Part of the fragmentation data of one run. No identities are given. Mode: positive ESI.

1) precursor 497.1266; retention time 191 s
123.0502 0.93
137.0610 1.00
169.8002 0.71
205.1306 0.81
271.0769 0.91
287.1559 0.78
291.0977 0.81
298.3158 0.98
317.1739 0.79
470.2680 0.79

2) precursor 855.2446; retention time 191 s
144.0664 0.68
193.0558 0.66
380.0999 1.00
451.1553 0.63
476.1508 0.78
479.0906 0.68
628.2272 0.62
639.2278 0.69
800.0561 0.66
804.6669 0.68

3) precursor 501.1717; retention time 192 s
108.0531 0.74
220.1297 0.71
325.9560 0.85
336.2098 0.85
352.1085 0.75
406.8142 0.73
408.6505 0.68
443.8685 0.81
486.5806 0.78
499.1628 1.00

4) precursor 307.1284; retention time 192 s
191.0874 0.55
223.0058 0.48
234.0661 0.59
251.1634 0.56
268.1004 0.52
291.0229 0.51
291.1553 0.64
299.0585 0.52
305.1313 1.00
305.1583 0.64

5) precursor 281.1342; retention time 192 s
111.0962 0.84
148.1214 1.00
158.8359 0.80
165.0856 0.76
181.0687 0.95
217.1784 0.98
221.0387 1.00
223.0622 0.76
268.0916 0.98
279.1631 0.89

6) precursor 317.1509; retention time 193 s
107.0511 0.71
131.0542 0.39
133.0657 0.54
145.0233 0.30
192.1196 0.37
205.0764 0.39
272.1098 0.34
281.1082 0.39
299.1962 0.31
315.2267 1.00

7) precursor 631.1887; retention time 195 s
152.0413 0.59
181.0621 1.00
234.0906 0.70
269.1343 0.72
341.2126 0.64
347.1451 0.81
357.2729 0.70
466.9941 0.70
479.5568 0.65
534.0930 0.80

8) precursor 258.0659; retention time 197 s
100.9909 0.83
103.0752 0.83
137.1348 0.83
139.0734 0.94
202.1377 0.92
214.1190 0.81
218.9857 0.83
220.9040 0.98
223.1337 1.00
239.1483 0.96

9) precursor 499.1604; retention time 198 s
152.0438 0.79
274.0634 0.56
313.0948 0.63
317.1677 0.62
359.1599 0.56
369.1964 0.67
427.2659 0.76
494.2974 0.60
497.1759 1.00
497.3060 0.64

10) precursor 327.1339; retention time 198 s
122.0326 0.42
151.1496 0.33
165.1676 0.41
241.2599 0.33
261.0833 0.37
268.2635 0.35
281.2119 0.34
285.2762 1.00
293.0432 0.42
309.1426 0.44

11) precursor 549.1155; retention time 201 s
155.0842 0.96
196.0146 0.87
314.0921 0.80
365.1927 0.74
397.0606 0.83
459.1122 0.81
491.1437 0.78
509.4631 0.85
526.9935 1.00
532.0075 0.85

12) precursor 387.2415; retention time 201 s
130.0131 0.16
131.0885 0.18
143.0295 0.16
155.0471 0.15
199.0883 0.14
205.1333 1.00
206.1358 0.14
211.1016 0.17
267.0818 0.14
385.7073 0.14

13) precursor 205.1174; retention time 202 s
141.9606 0.09
161.0053 0.11
178.1230 1.00
179.1255 0.11
186.1026 0.10
186.9587 0.13
190.0157 0.13
196.1337 0.12
202.1945 0.12
203.1123 0.16

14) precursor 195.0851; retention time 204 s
151.8355 0.11
151.9679 0.89
154.9704 0.64
164.9888 0.78
174.9918 0.67
177.0510 0.29
177.1120 0.85
193.0948 1.00

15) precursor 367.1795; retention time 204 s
109.0359 0.78
186.1244 0.83
233.1268 0.70
250.1526 0.72
251.1229 1.00
304.1148 0.73
310.0112 0.80
331.1905 0.73
348.0509 0.81
365.1923 0.78

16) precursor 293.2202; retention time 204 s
83.0090 0.27
142.1270 0.30
160.1345 1.00
161.1428 0.31
233.8505 0.25
235.1242 0.29
236.1292 0.26
237.1577 0.35
273.2175 0.33
291.1598 0.29

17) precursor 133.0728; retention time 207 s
102.9905 0.76
112.9963 0.98
113.9650 0.88
114.1062 0.92
117.0509 1.00
118.0569 0.84

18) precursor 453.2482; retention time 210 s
243.1122 0.63
267.1700 0.88
276.9605 0.81
282.1341 0.66
299.0937 0.72
317.1505 0.69
380.6906 0.81
435.2835 0.79
448.2235 0.66
451.2587 1.00

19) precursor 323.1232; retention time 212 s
136.0746 0.68
151.0716 0.49
160.1379 0.56
173.1307 0.51
245.2236 0.69
246.0469 0.58
265.2481 0.69
266.2667 0.52
285.2722 1.00
321.2391 0.63

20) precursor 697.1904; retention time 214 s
213.0930 0.50
272.1009 0.58
286.0854 0.54
309.0768 0.54
335.1973 0.52
380.2717 0.52
541.1909 0.50
566.1793 0.51
695.2316 0.79
695.2647 1.00

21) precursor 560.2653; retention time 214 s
176.9824 0.71
221.0791 1.00
229.0947 0.88
229.1640 0.69
235.1245 0.80
333.1820 0.82
519.0035 0.77
539.2252 0.75
557.8201 0.74
558.3278 0.88

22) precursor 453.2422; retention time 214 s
107.0587 0.74
200.9997 0.89
235.1306 0.65
265.1379 0.68
330.1957 0.69
339.0629 0.87
369.0022 0.74
428.1228 0.66
451.2436 0.71
451.2519 1.00

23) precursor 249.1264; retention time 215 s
105.0750 0.79
124.0614 0.94
159.1425 0.83
201.0561 0.94
206.0870 0.79
209.0082 1.00
221.0258 0.88
224.0506 0.83
232.0740 0.88
233.1271 1.00

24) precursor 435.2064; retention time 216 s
122.0813 0.75
178.1225 0.85
190.1340 0.69
235.0939 1.00
251.0601 0.71
273.1949 0.71
295.8779 0.71
324.1560 0.80
418.2451 0.83
432.8087 0.78

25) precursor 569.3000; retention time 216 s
131.0523 0.58
177.1148 0.65
249.1405 0.58
323.2287 0.60
337.9974 0.64
387.1515 0.65
429.1444 0.58
526.6656 0.71
526.9991 0.65
567.3159 1.00

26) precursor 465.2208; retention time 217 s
142.9061 0.79
149.0314 0.62
234.9171 0.60
283.1211 0.74
397.2200 0.56
434.3917 0.88
449.2904 0.59
463.1876 1.00
463.2255 0.68
463.2462 0.57

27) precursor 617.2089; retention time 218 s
167.0788 1.00
206.0928 0.62
227.0679 0.70
229.0345 0.65
341.1402 0.71
420.9030 0.71
581.1737 0.65
582.6138 0.83
598.1583 0.65
615.3974 0.72

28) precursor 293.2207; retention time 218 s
146.1259 0.22
148.0904 0.23
160.1353 1.00
161.1395 0.26
200.0755 0.30
223.0571 0.25
230.0958 0.23
235.1094 0.23
277.0834 0.34
277.1761 0.25

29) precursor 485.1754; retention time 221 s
104.9161 0.38
301.0764 0.33
329.2025 0.33
356.0116 0.29
392.1091 0.33
425.4307 0.29
441.1500 1.00
442.1541 0.81
460.9994 0.37
480.8364 0.30

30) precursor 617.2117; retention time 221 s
195.0969 0.15
258.0130 0.15
259.0305 0.16
327.1118 0.16
345.0918 0.17
442.1449 0.20
459.1725 0.16
520.2652 0.16
615.2429 1.00
615.3584 0.15

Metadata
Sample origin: Homo sapiens
MS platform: maXis
This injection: material: skin swab; method: electrospray ionization (positive), C18 reverse phase, maXis Impact; clinical group: healthy; extract: ethanol-water (1:1)
Project: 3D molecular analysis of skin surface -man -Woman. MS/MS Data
